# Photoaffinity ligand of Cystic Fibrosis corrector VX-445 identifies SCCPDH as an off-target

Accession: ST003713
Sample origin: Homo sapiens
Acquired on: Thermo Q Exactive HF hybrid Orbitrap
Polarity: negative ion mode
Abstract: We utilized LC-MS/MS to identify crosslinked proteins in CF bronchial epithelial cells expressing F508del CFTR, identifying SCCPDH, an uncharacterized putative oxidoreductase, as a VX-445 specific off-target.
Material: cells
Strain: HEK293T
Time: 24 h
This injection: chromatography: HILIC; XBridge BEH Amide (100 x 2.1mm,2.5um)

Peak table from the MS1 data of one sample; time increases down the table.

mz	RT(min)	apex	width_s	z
90.010	16.33	5.9e4	2	-
78.959	16.33	1.1e5	6	-
174.956	16.34	2.4e5	6	-
94.005	16.34	2.6e4	49	-
191.019	16.34	9.1e4	5	-
106.041	16.34	9.1e4	3	-
146.965	16.34	6.6e4	4	-
89.024	16.36	2.1e5	8	-
132.867	16.36	1.2e5	4	-
190.928	16.36	6.8e4	5	-
146.938	16.36	4.7e4	7	-
91.030	16.36	3.5e4	7	-
116.928	16.38	7.1e4	8	-
121.040	16.39	4.0e4	20	-
91.030	16.40	3.2e4	3	-
174.956	16.41	2.3e5	4	-
78.959	16.42	9.6e4	4	-
132.867	16.42	1.2e5	3	-
95.025	16.42	3.8e4	15	-
104.025	16.42	5.0e4	4	-
109.040	16.42	4.7e4	7	-
191.019	16.43	9.0e4	1	-
146.965	16.43	6.7e4	6	-
104.025	16.44	4.7e4	7	-
190.928	16.47	6.5e4	5	-
174.956	16.48	2.2e5	3	-
84.009	16.48	2.9e4	476	-
91.030	16.48	3.5e4	10	-
121.040	16.49	3.7e4	8	-
132.867	16.49	1.2e5	3	-
89.024	16.49	2.1e5	5	-
106.041	16.50	9.1e4	3	-
116.928	16.51	7.8e4	3	-
132.867	16.51	9.8e4	1	-
191.019	16.53	8.1e4	3	-
90.010	16.54	6.4e4	2	-
107.025	16.54	6.3e4	2	-
164.956	16.54	3.5e4	30	-
132.867	16.55	1.2e5	4	-
78.959	16.55	1.0e5	7	-
104.025	16.55	4.5e4	2	-
95.025	16.55	3.9e4	19	-
121.040	16.55	3.8e4	12	1
136.862	16.55	3.6e4	664	-
191.019	16.56	8.3e4	2	-
146.965	16.56	6.9e4	3	-
146.938	16.56	4.3e4	7	-
190.928	16.56	6.1e4	2	-
89.024	16.57	2.1e5	2	-
90.010	16.57	6.1e4	4	-
116.928	16.57	7.3e4	2	-
146.965	16.57	6.8e4	1	-
104.025	16.57	4.5e4	3	-
112.985	16.58	2.3e5	4	-
190.928	16.60	6.3e4	2	1
106.041	16.60	9.2e4	14	-
109.040	16.60	4.7e4	8	-
174.956	16.61	2.3e5	8	-
90.010	16.61	6.7e4	3	-
146.965	16.61	6.6e4	2	-
89.024	16.62	2.1e5	4	-
132.867	16.62	1.2e5	3	-
89.024	16.66	2.0e5	2	-
146.938	16.66	4.8e4	21	-
78.959	16.66	9.9e4	7	-
112.985	16.67	2.4e5	7	-
132.867	16.67	1.2e5	2	-
107.024	16.68	5.8e4	3	-
91.030	16.68	3.8e4	13	-
132.867	16.69	1.1e5	5	-
190.928	16.69	7.2e4	6	-
146.965	16.69	6.8e4	4	-
109.040	16.69	4.0e4	1	1
89.024	16.71	2.0e5	5	-
116.928	16.71	7.4e4	6	-
90.010	16.71	5.9e4	3	-
104.025	16.72	4.7e4	9	-
112.985	16.73	2.3e5	2	-
191.019	16.73	8.0e4	11	-
146.965	16.73	7.1e4	4	-
104.025	16.74	4.3e4	3	-
132.867	16.75	9.8e4	1	-
132.867	16.76	1.1e5	2	-
190.928	16.76	6.6e4	3	-
106.041	16.78	9.9e4	1	-
146.965	16.78	7.0e4	7	-
83.025	16.78	3.5e4	48	-
112.985	16.78	2.3e5	4	-
106.041	16.79	7.0e4	3	-
78.959	16.79	1.0e5	3	-
190.928	16.80	6.4e4	3	-
95.025	16.80	3.9e4	5	-
121.040	16.80	3.7e4	7	-
132.867	16.81	1.1e5	2	-
90.010	16.83	5.9e4	5	-
78.959	16.83	9.9e4	2	-
190.928	16.84	6.4e4	2	1
146.961	16.84	2.5e4	42	-
134.047	16.85	6.7e4	8	-
174.956	16.86	2.3e5	2	-
89.025	16.86	2.1e5	3	-
106.041	16.86	8.6e4	5	-
107.025	16.86	6.4e4	16	-
109.040	16.86	4.4e4	7	-
174.956	16.88	2.3e5	1	-
190.928	16.88	6.8e4	7	-
89.024	16.89	2.0e5	5	-
90.010	16.89	6.2e4	3	-
132.867	16.89	1.1e5	3	-
134.047	16.89	6.4e4	1	-
95.025	16.90	3.8e4	3	-
174.956	16.90	2.4e5	2	-
78.959	16.90	9.7e4	5	-
116.928	16.91	7.5e4	4	-
191.019	16.91	7.1e4	2	-
109.040	16.92	4.7e4	7	-
132.867	16.93	1.2e5	2	-
90.010	16.93	6.4e4	4	-
112.985	16.94	2.3e5	6	-
106.041	16.94	7.4e4	2	-
91.030	16.94	3.8e4	13	-
174.956	16.95	2.3e5	3	-
104.025	16.95	4.8e4	16	-
146.965	16.96	7.2e4	4	-
106.041	16.97	8.2e4	3	-
116.928	16.97	7.0e4	1	-
89.024	16.97	2.0e5	2	-
190.928	16.97	6.2e4	1	-
78.959	16.97	9.6e4	4	-
146.965	16.99	7.1e4	2	-
90.010	16.99	6.6e4	11	-
106.041	17.00	9.1e4	5	-
190.928	17.01	7.0e4	3	-
112.985	17.02	2.3e5	2	-
78.959	17.02	1.0e5	2	-
116.928	17.02	7.2e4	4	-
89.024	17.03	2.0e5	3	-
174.956	17.04	2.4e5	5	-
190.928	17.04	6.7e4	3	-
235.926	17.04	6.4e4	656	-
107.025	17.04	5.7e4	6	-
134.047	17.06	6.8e4	14	-
116.928	17.08	7.0e4	2	-
174.956	17.08	2.3e5	2	-
190.928	17.08	6.9e4	1	-
146.965	17.09	7.2e4	7	-
78.959	17.09	9.7e4	3	-
104.025	17.09	4.7e4	2	-
207.931	17.09	2.7e4	385	-
109.040	17.10	4.6e4	5	-
91.030	17.10	3.4e4	6	-
174.956	17.11	2.2e5	2	-
132.867	17.11	1.2e5	2	-
134.047	17.11	6.7e4	1	-
89.024	17.12	2.1e5	8	-
106.041	17.12	8.1e4	5	-
190.928	17.12	6.6e4	8	-
104.025	17.12	5.0e4	5	1
95.025	17.12	4.0e4	13	-
78.959	17.12	9.9e4	6	-
146.938	17.12	4.3e4	16	-
91.030	17.12	3.6e4	4	-
107.025	17.13	6.2e4	6	-
116.928	17.14	7.4e4	5	-
90.010	17.16	5.9e4	4	-
112.985	17.18	2.3e5	10	-
109.040	17.19	4.7e4	6	-
106.041	17.20	8.9e4	3	-
121.040	17.20	3.9e4	24	1
116.928	17.20	7.7e4	3	-
134.047	17.20	6.7e4	10	-
90.010	17.21	5.9e4	2	-
104.025	17.21	5.1e4	4	-
91.030	17.23	3.3e4	3	-
78.959	17.23	9.4e4	3	-
112.985	17.24	2.4e5	2	-
109.040	17.24	4.6e4	11	-
89.024	17.24	2.1e5	3	-
132.867	17.24	1.2e5	9	-
106.041	17.25	7.0e4	2	-
107.025	17.26	6.0e4	5	-
116.025	17.26	2.9e4	75	-
116.928	17.27	7.4e4	3	-
158.978	17.27	2.7e4	313	-
174.956	17.29	2.2e5	8	-
78.959	17.29	9.8e4	5	-
132.867	17.30	1.2e5	10	-
90.010	17.30	6.3e4	11	-
104.025	17.30	5.0e4	12	-
107.025	17.32	6.4e4	3	-
106.041	17.32	9.6e4	5	-
190.928	17.33	6.3e4	3	-
191.019	17.35	6.7e4	2	-
107.025	17.35	6.1e4	3	-
174.956	17.36	2.2e5	12	-
106.041	17.36	6.6e4	1	-
146.938	17.36	4.5e4	266	-
121.040	17.36	4.1e4	25	-
78.959	17.37	9.9e4	4	-
191.019	17.38	6.5e4	5	-
